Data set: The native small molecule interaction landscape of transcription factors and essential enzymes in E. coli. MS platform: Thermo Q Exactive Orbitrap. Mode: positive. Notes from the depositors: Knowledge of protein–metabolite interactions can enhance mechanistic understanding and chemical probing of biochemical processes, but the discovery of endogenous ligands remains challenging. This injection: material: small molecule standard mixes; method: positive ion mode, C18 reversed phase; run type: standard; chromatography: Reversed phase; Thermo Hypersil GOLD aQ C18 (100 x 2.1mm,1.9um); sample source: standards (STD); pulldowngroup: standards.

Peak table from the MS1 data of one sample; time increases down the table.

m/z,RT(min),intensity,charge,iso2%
479.394,6.16,4.5e4,-,-
421.367,6.16,4.2e4,-,-
335.183,6.16,3.3e4,-,-
325.272,6.17,2.4e5,-,-
304.261,6.17,2.1e5,1,-
408.368,6.17,2.0e5,1,-
265.252,6.17,1.9e5,-,-
391.341,6.17,1.2e5,-,-
247.242,6.17,9.3e4,-,-
303.289,6.17,7.8e4,-,-
256.300,6.17,5.3e4,-,-
364.342,6.17,4.9e4,-,-
441.394,6.17,4.5e4,-,-
463.376,6.17,3.9e4,-,-
403.282,6.19,2.4e5,1,-
628.194,6.19,6.9e4,-,-
295.263,6.19,5.4e4,-,-
261.257,6.19,5.0e4,-,-
441.321,6.21,1.5e5,-,-
178.964,6.21,4.1e4,-,-
546.403,6.21,3.7e4,-,-
365.304,6.21,3.4e4,-,-
215.088,6.21,3.0e4,-,-
523.324,6.22,2.0e5,-,-
356.306,6.22,1.2e5,-,-
356.352,6.22,6.2e4,-,-
242.284,6.22,5.2e4,-,-
397.222,6.22,4.3e4,-,-
395.295,6.24,1.8e5,1,-
357.299,6.24,4.1e4,-,-
391.357,6.24,3.6e4,-,-
507.403,6.24,3.6e4,-,-
226.180,6.24,3.5e4,-,-
407.351,6.24,3.2e4,-,-
372.301,6.24,3.1e4,-,-
377.304,6.24,3.0e4,-,-
193.970,6.24,3.0e4,-,-
449.398,6.24,3.0e4,-,-
363.325,6.26,3.8e4,-,-
308.900,6.26,2.9e4,-,-
433.366,6.26,2.8e4,-,-
449.361,6.28,6.4e4,-,-
337.272,6.28,5.7e4,-,-
347.315,6.28,4.9e4,-,-
417.336,6.28,4.0e4,-,-
604.405,6.28,3.9e4,-,-
609.361,6.28,3.5e4,-,-
180.102,6.28,2.8e4,-,-
285.298,6.29,3.6e4,-,-
205.122,6.29,2.8e4,-,-
467.875,6.31,3.5e4,-,-
279.194,6.31,3.4e4,-,-
250.188,6.31,3.3e4,-,-
285.279,6.31,3.0e4,-,-
211.206,6.35,2.7e4,-,-
368.334,6.36,1.7e5,-,-
467.373,6.36,8.5e4,-,-
485.383,6.36,6.3e4,-,-
481.425,6.36,4.4e4,-,-
287.222,6.36,3.5e4,-,-
181.050,6.36,2.6e4,-,-
367.282,6.38,1.0e5,-,-
507.366,6.38,7.7e4,-,-
568.192,6.38,7.5e4,-,-
519.139,6.38,5.7e4,-,-
476.322,6.38,5.6e4,-,-
393.317,6.38,4.4e4,-,-
531.386,6.38,2.8e4,-,-
483.133,6.40,1.8e5,1,-
384.347,6.40,1.5e5,-,-
281.051,6.40,1.3e5,-,-
344.316,6.40,8.3e4,-,-
321.315,6.40,6.5e4,-,-
239.095,6.40,6.1e4,-,-
301.058,6.40,4.4e4,-,-
177.993,6.40,3.0e4,-,-
489.313,6.42,6.4e4,-,-
300.290,6.42,4.2e4,-,-
334.171,6.42,3.8e4,-,-
383.315,6.42,3.7e4,-,-
280.162,6.42,2.6e4,-,-
383.296,6.43,6.7e4,-,-
365.266,6.43,4.1e4,-,-
335.182,6.43,3.6e4,-,-
290.159,6.43,3.3e4,-,-
328.321,6.45,6.5e4,-,-
309.278,6.45,4.9e4,-,-
431.262,6.45,4.0e4,-,-
439.320,6.47,7.6e4,-,-
391.181,6.47,6.2e4,-,-
641.442,6.47,5.0e4,-,-
309.151,6.49,1.7e5,-,-
315.163,6.49,1.5e5,-,-
327.182,6.49,1.4e5,-,-
389.180,6.49,1.4e5,-,-
309.171,6.49,1.3e5,-,-
379.154,6.49,1.2e5,-,-
347.188,6.49,1.1e5,-,-
341.198,6.49,1.0e5,-,-
313.205,6.49,9.9e4,-,-
301.211,6.49,9.8e4,-,-
374.211,6.49,9.4e4,-,-
310.169,6.49,7.5e4,-,-
416.224,6.49,7.3e4,-,-
567.553,6.49,6.5e4,-,-
347.143,6.49,6.1e4,-,-
357.172,6.49,5.1e4,-,-
338.189,6.49,5.0e4,-,-
328.179,6.49,4.9e4,-,-
361.203,6.49,4.2e4,-,-
465.078,6.49,4.2e4,-,-
463.414,6.49,4.0e4,-,-
306.277,6.50,2.5e5,1,-
158.964,6.50,9.7e4,-,-
362.926,6.50,8.6e4,-,-
293.245,6.50,8.2e4,-,-
702.213,6.50,6.1e4,-,-
475.108,6.50,5.1e4,-,-
193.131,6.50,4.6e4,-,-
438.311,6.50,3.6e4,-,-
341.322,6.50,3.4e4,-,-
279.194,6.50,3.2e4,-,-
409.311,6.52,1.4e5,-,-
328.292,6.52,7.9e4,-,-
407.313,6.52,6.7e4,-,-
426.307,6.52,6.4e4,-,-
540.534,6.52,5.3e4,-,-
455.336,6.52,4.6e4,-,-
463.376,6.52,3.9e4,-,-
307.225,6.52,3.2e4,-,-
395.388,6.54,1.8e5,1,-
447.381,6.54,7.7e4,-,-
417.370,6.54,4.8e4,-,-
437.342,6.54,4.4e4,-,-
562.164,6.55,1.9e5,-,-
477.392,6.55,1.1e5,-,-
360.337,6.55,4.1e4,-,-
337.182,6.57,2.4e5,-,-
299.305,6.57,1.0e5,-,-
335.294,6.57,3.1e4,-,-
451.327,6.59,1.7e5,-,-
357.318,6.59,1.6e5,1,-
355.192,6.59,9.5e4,-,-
445.278,6.59,7.8e4,-,-
369.208,6.59,7.1e4,-,-
443.227,6.59,6.8e4,-,-
483.440,6.59,5.9e4,-,-
335.256,6.59,5.5e4,-,-
293.283,6.59,4.3e4,-,-
307.189,6.59,3.6e4,-,-
467.875,6.59,3.5e4,-,-
363.308,6.61,1.9e5,1,-
379.282,6.61,1.1e5,-,-
415.258,6.61,8.2e4,-,-
233.153,6.61,4.2e4,-,-
371.226,6.61,3.9e4,-,-
457.370,6.61,3.9e4,-,-
425.344,6.61,3.8e4,-,-
311.147,6.61,3.7e4,-,-
385.312,6.62,2.2e5,1,-
457.243,6.62,2.1e5,-,-
421.309,6.62,1.8e5,-,-
669.474,6.62,1.8e5,1,-
249.257,6.62,1.8e5,-,-
771.542,6.62,1.7e5,-,-
406.297,6.62,1.6e5,-,-
425.304,6.62,1.5e5,-,-
401.342,6.62,1.5e5,-,-
717.599,6.62,1.4e5,1,-
463.235,6.62,1.3e5,-,-
443.267,6.62,1.2e5,-,-
458.244,6.62,1.2e5,-,-
739.606,6.62,1.1e5,-,-
472.248,6.62,1.1e5,-,-
740.675,6.62,1.1e5,-,-
486.263,6.62,1.0e5,-,-
451.301,6.62,1.0e5,-,-
416.353,6.62,9.3e4,-,-
711.647,6.62,9.3e4,-,-
465.429,6.62,8.3e4,-,-
559.164,6.62,8.2e4,-,-
726.659,6.62,6.6e4,-,-
448.342,6.62,6.0e4,-,-
408.230,6.62,5.9e4,-,-
439.255,6.62,5.3e4,-,-
395.277,6.62,4.9e4,-,-
321.278,6.62,4.7e4,-,-
471.194,6.62,4.3e4,-,-
298.310,6.64,9.9e4,-,-
453.337,6.64,9.2e4,1,-
481.222,6.64,9.1e4,-,-
440.322,6.64,8.2e4,-,-
399.327,6.64,8.1e4,-,-
397.271,6.64,6.4e4,-,-
423.296,6.64,5.9e4,-,-
465.342,6.64,5.1e4,-,-
428.393,6.64,4.7e4,-,-
491.445,6.64,4.6e4,-,-
549.448,6.64,4.5e4,-,-
295.115,6.64,3.3e4,-,-
